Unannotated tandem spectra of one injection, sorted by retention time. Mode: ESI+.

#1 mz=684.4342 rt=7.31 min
219.1232	16
235.1264	10
237.0378	9
282.2840	10
328.9807	9
341.1758	10
369.1953	10
385.2257	12
400.8974	9
425.3192	12
521.2789	12
523.3152	10
526.3009	10
615.3024	11
639.3074	12
644.4236	10
664.4517	9
684.4348	100

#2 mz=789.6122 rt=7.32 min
109.1035	4
140.0649	2
184.0737	100
185.0768	13
263.2577	3
351.2737	4
603.5308	32
604.5342	15
605.5447	4
786.5949	2
789.6141	3

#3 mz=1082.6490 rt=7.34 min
184.0699	2
223.1067	3
337.2882	3
341.3024	19
342.3065	11
358.1745	2
443.2578	2
464.3113	18
465.3187	5
482.3224	100
483.3260	22
484.3362	5
504.3034	10
675.1894	2
987.5976	2

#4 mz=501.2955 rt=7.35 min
145.9953	3
195.0082	3
308.9505	2
341.3035	14
443.2510	11
444.2522	2
461.2630	100
462.2656	9
477.2312	4
478.2247	2
495.2437	4

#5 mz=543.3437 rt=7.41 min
104.1076	27
221.1332	9
266.2896	5
302.2966	7
339.2831	8
341.3123	6
391.2028	5
399.2418	6
403.2393	5
465.2297	6
483.2529	6
487.2778	100
488.2825	19
513.8007	6
514.2330	5
522.3000	6
522.5165	13
543.3434	7

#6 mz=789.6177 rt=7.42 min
107.0511	2
184.0730	100
185.0761	8
186.0759	5
263.2353	2
291.2668	2
339.2863	3
341.3115	3
354.2992	3
506.3730	2
555.5322	2
598.2567	2
602.5211	4
603.5346	55
604.5356	18
605.5383	4
786.6324	2
789.6253	3

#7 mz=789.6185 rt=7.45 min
104.1069	3
184.0732	100
185.0782	7
186.0782	2
263.2373	3
337.2703	4
601.5115	3
602.5314	3
603.5369	24
604.5366	15
605.5434	6
789.6268	3

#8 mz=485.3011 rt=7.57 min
176.9901	17
228.9770	3
311.3174	3
327.2284	3
329.0336	3
341.2993	11
342.3048	5
365.3022	7
383.0989	3
427.2591	10
445.2695	100
445.3951	5
446.2669	12
461.2369	4
466.3311	4
479.2410	6
480.2454	4
483.2910	3

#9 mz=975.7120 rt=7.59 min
120.0792	4
133.0668	5
257.1240	4
264.2612	9
420.0815	4
508.3712	42
510.2901	7
510.3929	100
511.3324	4
511.3922	29
511.4440	6
546.2564	4
625.1822	5
630.6219	14
632.6330	8
693.2766	6
792.6502	6
797.4284	4

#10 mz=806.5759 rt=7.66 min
126.0572	10
133.0699	8
165.0559	8
184.0724	100
185.0811	10
207.9991	14
265.2537	8
274.0966	8
355.2805	8
361.2701	23
363.2812	11
364.2946	8
366.1470	10
497.0722	8
603.5490	8
619.5373	9
620.5265	9
751.4916	8

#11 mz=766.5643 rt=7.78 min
120.9646	5
146.9869	6
149.1371	6
164.0091	7
184.0723	100
185.0751	11
186.0768	6
197.0462	5
205.0003	5
251.1429	5
274.0898	5
376.0773	5
577.5153	27
578.5280	8
579.5378	5
627.5194	11
629.5471	5
766.5637	8

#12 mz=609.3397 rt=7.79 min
97.0534	5
104.1081	9
162.0617	5
184.0797	6
193.1586	7
208.1098	6
228.9718	6
243.1098	5
275.0104	7
295.3237	5
309.1357	5
311.1905	5
327.2806	5
417.2154	6
425.3188	5
464.1904	5
519.4372	7
609.3407	100

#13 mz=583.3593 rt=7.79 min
98.9835	7
109.1023	7
142.9366	8
149.1285	9
159.1133	7
258.0807	8
274.1155	14
276.1360	9
296.2973	7
319.1555	8
423.2213	8
438.2957	8
464.3340	10
498.3071	9
528.3464	8
541.3870	10
580.3776	8
583.3601	100

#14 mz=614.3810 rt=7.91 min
97.0477	9
106.0552	11
126.0579	12
138.0561	62
168.0667	32
177.1146	17
186.0766	26
204.0861	78
264.2673	100
265.2725	21
266.2756	10
282.2802	18
366.1400	23
502.5004	29
504.5048	9
520.5074	31
521.5092	15
522.5192	9

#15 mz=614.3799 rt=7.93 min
126.0545	21
138.0561	66
168.0657	35
186.0771	24
204.0851	41
252.2728	8
264.2672	100
265.2691	14
282.2787	10
366.1396	12
426.3263	7
490.4938	8
502.5031	12
503.4940	10
504.5123	10
520.5087	35
521.5023	17
522.5087	7

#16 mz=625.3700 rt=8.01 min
138.0623	8
168.0638	11
264.2681	25
274.1020	8
339.1768	8
341.3016	13
349.2383	8
366.1409	25
439.3400	12
502.4922	10
538.8242	8
576.7604	8
616.3676	10
616.8770	9
622.0310	100
623.0250	46
623.3123	8
625.3615	17

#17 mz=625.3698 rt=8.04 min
103.0740	8
138.0801	8
167.0581	8
168.0634	8
204.0830	11
249.1783	8
264.2655	73
297.0325	10
297.1334	8
341.3054	14
439.3365	18
468.1423	7
502.4947	12
616.3628	7
616.8733	8
622.0245	100
623.0349	50
623.3199	7

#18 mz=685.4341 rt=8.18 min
121.1023	8
168.0563	10
174.9874	7
184.0743	79
224.0638	8
264.2750	14
268.0255	11
299.3143	7
339.2879	7
403.1992	11
422.0912	7
423.2654	9
497.3881	18
513.3130	7
552.3268	11
665.4659	11
671.5433	7
685.4365	100

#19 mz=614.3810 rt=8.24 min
126.0534	14
138.0547	100
139.0596	6
168.0652	65
169.0675	7
186.0760	33
204.0864	47
205.0914	6
252.2675	10
264.2683	100
265.2710	17
282.2791	11
366.1378	29
502.4974	25
503.5001	7
504.5101	7
520.5082	61
521.5115	27

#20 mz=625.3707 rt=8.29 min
109.1002	10
121.1042	12
138.0577	11
149.1377	11
168.0646	11
264.2697	93
265.2709	19
289.2275	9
366.1365	22
439.3367	11
502.4901	12
616.3626	50
616.8683	12
617.3746	13
622.0285	100
622.1022	14
622.1343	10
623.0332	48

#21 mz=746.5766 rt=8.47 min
184.0729	100
185.0764	5
265.2511	4
308.2971	2
341.3011	3
603.5300	7
604.5370	2
605.5498	33
606.5530	12
607.5511	2

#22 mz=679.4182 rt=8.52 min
184.0730	35
185.0719	2
267.1310	4
268.1294	3
323.1911	3
416.1735	2
439.1951	2
472.2331	2
495.2661	13
496.2716	7
551.3243	22
552.3264	3
607.3906	15
608.3920	6
663.4521	13
664.4543	3
677.4018	2
679.4147	100

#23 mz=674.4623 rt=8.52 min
163.1131	6
184.0732	32
219.1715	8
259.1711	7
267.1219	94
268.1256	12
323.1837	100
324.1848	8
379.2484	8
415.1747	18
416.1741	7
433.1856	24
434.2031	6
471.2362	25
472.2392	6
489.2538	16
527.3032	21
545.3062	13

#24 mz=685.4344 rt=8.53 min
124.9977	2
184.0733	100
264.2658	6
608.4031	2
685.4342	50

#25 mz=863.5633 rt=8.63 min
85.0622	7
147.1237	10
171.1141	7
184.0713	39
201.1281	9
204.0881	8
264.2752	17
265.2690	9
341.3062	11
502.4867	8
520.5148	14
603.5326	100
604.5352	53
605.5463	60
606.5433	21
801.5161	8
806.5980	9
844.6241	8

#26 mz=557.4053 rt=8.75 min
153.0973	3
181.0857	5
187.0840	3
206.0545	3
321.1989	3
323.2261	3
329.1293	3
329.1566	3
354.3331	3
389.3332	6
425.2568	4
499.3350	4
522.2699	3
524.3709	3
539.3971	11
540.3942	5
541.3734	5
557.4052	100

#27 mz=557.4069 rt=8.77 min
104.1100	2
144.0747	3
163.1115	3
177.1222	2
195.0975	2
211.1274	2
265.2781	2
291.1537	4
296.1658	2
299.1476	2
337.2373	3
397.7802	3
441.3130	2
472.3446	2
527.3547	5
539.3923	12
540.3866	4
557.4063	100

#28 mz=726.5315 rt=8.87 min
184.0722	71
279.2702	9
294.3129	9
307.2969	15
337.2717	100
339.2892	90
340.3049	13
361.2708	50
362.2768	23
364.2561	15
365.3085	9
390.2787	14
392.2931	31
585.4780	11
587.5456	15
589.5574	11
685.4316	22
686.4343	7

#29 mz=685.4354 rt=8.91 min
123.0813	1
138.0577	1
155.9971	1
184.0735	13
441.1950	1
496.2616	1
497.2216	1
497.2717	2
552.3350	2
553.3328	3
554.3294	1
608.3986	1
609.3944	1
610.4064	1
664.4457	1
665.4746	2
682.5845	1
685.4355	100

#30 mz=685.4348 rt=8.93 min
85.0282	1
98.9841	1
123.0785	1
184.0718	13
495.2719	1
496.2669	2
497.2702	2
498.2893	1
552.3271	2
553.3401	2
554.3411	1
608.3988	1
609.4051	1
610.4025	1
665.4630	2
681.5677	1
683.4252	1
685.4340	100

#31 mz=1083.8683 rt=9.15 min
184.0732	6
263.9817	3
423.1941	3
423.3626	4
488.3422	3
496.3587	4
497.2367	3
666.4802	10
720.5745	4
725.5558	100
726.5607	55
726.6852	4
727.5634	14
728.5399	10
729.5142	3
742.5724	4
768.5958	4
812.6261	5

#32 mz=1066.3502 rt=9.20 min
184.0744	66
402.2048	4
406.3226	5
473.0814	6
521.3989	8
666.4775	5
703.5697	100
704.5934	38
705.5879	21
725.5568	60
726.5560	18
733.4392	4
769.5671	5
778.5391	5
810.5980	9
849.6448	4
868.4821	6
1063.7698	6

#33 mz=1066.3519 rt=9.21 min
184.0747	8
185.0818	8
403.2209	6
408.3176	6
560.3109	5
560.5354	6
616.4535	6
703.5744	100
704.5753	54
705.5823	11
706.6128	6
725.5550	76
726.5585	31
790.5500	5
804.5585	4
810.5895	6
1051.7498	5
1063.5663	5

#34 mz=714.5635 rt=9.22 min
184.0725	100
185.0758	5
339.2912	4
542.4796	5
573.4806	2
575.5035	10
576.4959	2
577.5010	3
666.4807	6
667.5059	5
703.5786	8
704.5775	5

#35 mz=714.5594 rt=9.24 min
184.0731	100
185.0762	10
337.2697	2
339.2842	2
340.2948	4
378.2689	3
542.4932	4
543.4874	3
575.4993	9
576.5098	5
577.5203	2
666.4816	13
667.4775	9
668.4959	2
703.5781	13
704.5828	7

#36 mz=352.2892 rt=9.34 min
81.0687	2
82.0645	7
86.0987	4
121.1046	4
125.0011	13
140.1440	2
152.1417	4
161.1022	2
184.0719	100
185.0788	6
264.2665	59
265.2711	16

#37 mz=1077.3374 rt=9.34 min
415.1890	9
585.5715	5
670.4269	7
703.5823	10
704.5732	9
704.6121	7
705.5931	9
725.5513	100
726.5543	28
726.6493	7
727.5553	11
739.5618	5
778.5882	10
788.6049	6
818.5915	10
836.6391	8
1074.3143	8
1075.3425	9

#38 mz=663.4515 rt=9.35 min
86.0968	3
104.1102	3
104.1263	4
125.0011	8
184.0747	100
185.0741	9
265.2758	3
328.0836	4
383.1345	5
495.2036	3
495.2699	27
496.2580	7
551.3264	33
552.3219	6
553.3171	3
607.3892	14
608.4258	5
617.2499	3

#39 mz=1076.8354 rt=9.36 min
703.5771	5
704.5583	8
725.5540	100
725.7538	6
726.5768	31
727.5791	14
739.5313	6
754.5796	6
769.5704	8
804.5554	5
1021.1981	6

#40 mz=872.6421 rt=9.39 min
91.0555	4
95.0854	6
184.0728	100
192.1090	4
208.1114	4
213.1103	5
316.2711	5
472.2933	5
666.4869	5
725.5594	4
758.5568	4
811.5438	7
813.5767	7
814.5773	6
815.6052	6
870.6422	6
870.6924	7
872.6354	9

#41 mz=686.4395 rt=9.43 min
123.1175	7
146.9798	8
147.1145	9
172.0721	8
184.0725	100
191.1287	8
221.1356	7
239.1431	7
241.1446	7
269.2516	8
380.9831	13
482.4398	11
501.7639	7
553.3319	6
562.4130	8
625.4123	10
684.4530	7
686.4447	75

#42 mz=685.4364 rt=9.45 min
163.1129	6
173.1584	5
184.0728	23
221.1300	6
250.2600	7
295.1454	6
295.3263	6
320.3262	9
385.1483	5
400.2771	6
497.2767	6
553.3463	15
610.4023	7
624.4331	10
627.4801	9
665.4357	11
683.4622	7
685.4349	100

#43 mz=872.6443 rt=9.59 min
146.9794	4
184.0729	100
185.0750	5
666.5764	4
667.6017	5
687.5621	7
689.5917	8
690.6033	4
691.6024	5
725.5596	6
811.5632	16
812.5606	4
813.5711	15
814.5793	10
815.5922	15
817.5966	6
870.6326	13
872.6506	29

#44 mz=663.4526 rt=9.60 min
124.0808	7
145.1036	6
184.0731	100
185.0783	9
275.1929	8
392.2933	8
407.2397	6
431.2859	7
495.2691	17
496.2623	11
497.2606	5
523.4509	6
523.5215	5
551.3392	8
552.3314	13
603.5132	5
607.3907	6
663.4464	19

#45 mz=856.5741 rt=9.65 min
184.0734	100
185.0760	4
671.5077	3
852.6833	5
853.6830	2
854.5673	4
854.6844	10
856.5740	54

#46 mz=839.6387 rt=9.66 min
184.0745	100
185.0753	11
225.2480	8
236.2373	36
237.2378	28
264.2693	26
265.2744	27
282.2800	8
474.4648	8
475.4706	11
492.4777	24
493.4799	59
494.4803	15
655.5554	7
777.5817	7
817.5874	13
836.6118	8
837.5916	13

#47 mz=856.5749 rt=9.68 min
86.0965	3
133.0943	2
184.0733	100
184.1748	2
185.0775	9
671.4921	3
672.5061	3
673.5193	2
795.5098	4
795.9889	2
799.5311	3
813.5828	3
852.6855	6
853.6937	4
854.5887	3
854.6833	8
854.9595	2
856.5755	52

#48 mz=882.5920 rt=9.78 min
91.0545	4
184.0451	3
184.0724	85
185.0739	9
221.1085	4
281.2651	4
305.9931	3
413.2880	4
421.4352	3
473.3139	5
495.3143	5
519.4431	3
650.5206	4
720.5483	3
812.5082	3
822.5497	3
879.6910	9
882.5950	100

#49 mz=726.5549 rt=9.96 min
146.9832	9
184.0726	54
185.0735	11
307.2975	7
337.2744	47
338.2768	8
339.2867	17
361.2731	15
362.2706	7
364.2571	8
392.2945	6
542.4899	100
543.4934	32
544.4928	7
587.5352	6
666.4814	89
667.4838	42
726.5561	23

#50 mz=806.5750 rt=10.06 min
146.9813	12
184.0739	100
185.0785	5
264.2706	10
361.2765	9
389.3027	6
611.5818	3
623.4941	4
625.5214	3
627.5232	3
628.6075	6
665.5856	4
746.4771	3
747.4948	5
751.5231	15
790.6498	4
804.5471	5
806.5693	8

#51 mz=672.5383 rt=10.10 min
184.0731	100
185.0752	3
236.2377	31
237.2389	3
252.2723	3
264.2669	17
265.2661	3
282.2774	2
311.2564	3
474.4713	2
476.4799	3
492.4780	8
493.4882	3
507.4114	3
508.4286	2
669.5297	5
670.5326	6

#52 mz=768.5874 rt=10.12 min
146.9815	5
164.0058	2
184.0731	100
185.0750	4
563.5375	3
709.5151	11
710.5176	3
711.5212	2
768.5882	14

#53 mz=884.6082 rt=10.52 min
133.0883	4
137.0584	3
184.0788	8
274.2592	3
318.3015	3
424.2291	4
437.2638	3
519.4517	3
605.5405	4
741.6522	3
746.6185	3
815.6920	4
826.6241	3
869.5540	3
880.7080	6
881.6913	4
882.5582	3
884.6068	100

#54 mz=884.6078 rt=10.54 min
184.0746	4
185.0700	2
276.0992	2
333.1339	2
355.0747	2
427.1936	1
519.3433	1
576.4220	1
729.5255	1
734.5573	1
774.0276	1
782.5618	3
816.5952	2
826.5760	2
866.6892	1
868.8379	2
881.6403	2
884.6071	100

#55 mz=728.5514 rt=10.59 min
97.1005	6
146.9803	26
184.0729	100
307.2968	10
337.2763	23
338.2773	11
339.2880	30
390.2828	7
392.2929	8
523.4833	7
543.4890	6
545.4623	20
585.5341	9
586.5273	7
666.4791	10
669.4416	19
670.4495	5
725.5529	13

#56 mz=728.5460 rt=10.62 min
146.9811	38
184.0717	100
337.2719	51
338.2767	10
339.2877	35
340.2926	6
392.2875	10
393.2882	6
523.4743	12
524.4620	9
542.5087	6
545.4473	12
546.4439	8
585.5227	12
666.4781	6
669.4426	16
670.4460	8
725.5624	7

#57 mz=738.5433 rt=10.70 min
146.9822	18
153.1663	7
184.0750	100
185.0770	9
186.0762	7
280.2800	7
378.2802	7
581.4279	9
599.5062	13
600.5210	8
601.5083	8
676.4581	6
681.4876	24
683.5000	25
684.5029	12
735.5043	27
735.5591	9
736.5157	13

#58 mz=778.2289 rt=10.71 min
184.0725	100
185.0769	6
223.0616	6
355.0612	8
361.2726	10
371.0995	27
372.0977	7
374.0988	6
385.2732	7
392.2841	9
429.0875	6
447.1157	6
774.5306	7
774.6327	19
775.5416	9
775.6429	13
776.5495	11
776.6397	6

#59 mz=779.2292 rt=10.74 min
184.0735	100
185.0760	4
223.0642	8
297.0830	5
299.0620	7
300.0641	2
355.0671	14
356.0715	5
357.0675	5
359.0267	6
361.2727	3
371.0969	6
372.0983	4
373.0895	3
375.0779	2
387.2812	3
429.0898	4
430.0880	4

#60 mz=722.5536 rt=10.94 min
184.0727	93
185.0763	6
542.4900	2
666.4781	2
720.5861	4
722.5536	100

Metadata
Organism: Homo sapiens
MS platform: maXis
Study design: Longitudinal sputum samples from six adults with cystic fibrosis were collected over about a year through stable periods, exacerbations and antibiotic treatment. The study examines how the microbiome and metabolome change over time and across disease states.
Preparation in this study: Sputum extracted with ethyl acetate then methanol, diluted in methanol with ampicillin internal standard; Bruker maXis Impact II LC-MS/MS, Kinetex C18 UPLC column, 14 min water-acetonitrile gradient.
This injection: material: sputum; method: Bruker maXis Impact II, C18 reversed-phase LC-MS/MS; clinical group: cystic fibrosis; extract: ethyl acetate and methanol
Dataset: Longitudinal CF Sputum Samples
MassIVE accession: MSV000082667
